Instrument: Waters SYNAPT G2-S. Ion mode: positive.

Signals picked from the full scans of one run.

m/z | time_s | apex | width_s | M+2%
114.066 | 209 | 1.4e2 | 9 | -
612.178 | 210 | 4.8e2 | 12 | -
254.101 | 210 | 4.2e2 | 8 | -
175.132 | 210 | 3.0e2 | 34 | -
312.192 | 210 | 2.7e2 | 20 | -
402.097 | 210 | 2.7e2 | 10 | -
337.142 | 210 | 2.4e2 | 11 | -
355.069 | 210 | 2.2e2 | 13 | -
430.160 | 210 | 1.9e2 | 18 | -
236.149 | 210 | 1.7e2 | 12 | -
360.087 | 210 | 1.4e2 | 7 | -
550.626 | 212 | 4.7e2 | 33 | -
693.181 | 212 | 4.4e2 | 8 | -
836.233 | 212 | 3.2e2 | 18 | -
227.184 | 212 | 2.6e2 | 9 | -
170.081 | 212 | 2.3e2 | 27 | -
537.165 | 212 | 2.2e2 | 18 | -
302.104 | 212 | 2.0e2 | 17 | -
213.110 | 212 | 1.7e2 | 10 | -
125.082 | 212 | 1.6e2 | 21 | -
273.164 | 212 | 1.4e2 | 17 | -
128.081 | 212 | 1.4e2 | 16 | -
212.235 | 213 | 3.6e2 | 12 | -
385.146 | 213 | 3.5e2 | 18 | -
149.024 | 213 | 3.0e2 | 30 | -
174.090 | 213 | 2.1e2 | 25 | -
323.196 | 213 | 1.9e2 | 10 | -
376.352 | 213 | 1.5e2 | 9 | -
780.236 | 214 | 4.6e2 | 12 | -
612.184 | 214 | 3.5e2 | 19 | -
281.051 | 214 | 2.8e2 | 15 | -
199.179 | 214 | 2.8e2 | 10 | -
688.196 | 214 | 2.4e2 | 9 | -
125.072 | 214 | 2.3e2 | 9 | -
186.073 | 214 | 2.0e2 | 15 | -
615.452 | 214 | 1.9e2 | 20 | -
341.017 | 214 | 1.8e2 | 7 | -
240.231 | 214 | 1.7e2 | 13 | -
753.211 | 214 | 1.5e2 | 13 | -
536.162 | 215 | 3.6e2 | 16 | -
231.123 | 215 | 3.1e2 | 16 | -
375.096 | 215 | 2.9e2 | 21 | -
315.080 | 215 | 2.6e2 | 16 | -
694.176 | 215 | 2.5e2 | 13 | -
187.126 | 215 | 2.3e2 | 28 | -
275.105 | 215 | 2.3e2 | 20 | -
179.117 | 215 | 2.1e2 | 13 | -
195.112 | 215 | 2.0e2 | 21 | -
154.086 | 215 | 1.8e2 | 16 | -
327.080 | 215 | 1.5e2 | 6 | -
265.115 | 216 | 4.3e2 | 18 | -
780.249 | 216 | 4.2e2 | 11 | -
835.229 | 216 | 3.7e2 | 4 | -
136.061 | 216 | 2.7e2 | 12 | -
226.142 | 216 | 2.6e2 | 19 | -
168.048 | 216 | 2.5e2 | 15 | -
335.340 | 216 | 2.2e2 | 23 | -
206.128 | 216 | 2.1e2 | 21 | -
663.450 | 216 | 1.9e2 | 28 | -
393.296 | 216 | 1.9e2 | 26 | -
152.106 | 216 | 1.6e2 | 9 | -
614.482 | 216 | 1.5e2 | 48 | -
151.097 | 216 | 1.4e2 | 7 | -
423.198 | 217 | 3.8e2 | 16 | -
148.088 | 217 | 2.8e2 | 10 | -
103.075 | 217 | 2.6e2 | 7 | -
295.165 | 217 | 2.0e2 | 5 | -
503.104 | 217 | 1.4e2 | 12 | -
337.177 | 217 | 1.4e2 | 14 | -
288.086 | 218 | 3.6e2 | 16 | -
693.172 | 218 | 2.9e2 | 8 | -
189.113 | 218 | 2.8e2 | 17 | -
315.089 | 218 | 2.0e2 | 15 | -
166.096 | 218 | 1.6e2 | 15 | -
107.060 | 218 | 1.6e2 | 13 | -
538.164 | 218 | 1.4e2 | 15 | -
269.303 | 218 | 1.4e2 | 18 | -
156.065 | 219 | 4.0e2 | 24 | -
354.288 | 219 | 3.3e2 | 10 | -
230.246 | 219 | 3.0e2 | 13 | -
206.140 | 219 | 1.6e2 | 8 | -
137.107 | 219 | 1.6e2 | 12 | -
209.165 | 219 | 1.5e2 | 17 | -
637.469 | 219 | 1.4e2 | 9 | -
762.210 | 220 | 3.3e2 | 7 | -
213.113 | 220 | 3.1e2 | 5 | -
231.065 | 220 | 2.6e2 | 17 | -
132.101 | 220 | 2.5e2 | 7 | -
138.055 | 220 | 2.4e2 | 7 | -
613.184 | 220 | 2.3e2 | 14 | -
193.131 | 220 | 1.7e2 | 5 | -
837.234 | 220 | 1.5e2 | 17 | -
207.123 | 220 | 1.5e2 | 19 | -
712.212 | 220 | 1.5e2 | 19 | -
386.124 | 221 | 2.6e2 | 17 | -
109.075 | 221 | 2.0e2 | 16 | -
570.598 | 221 | 1.6e2 | 17 | -
148.086 | 222 | 4.1e2 | 6 | -
413.265 | 222 | 3.4e2 | 7 | -
281.048 | 222 | 2.3e2 | 6 | -
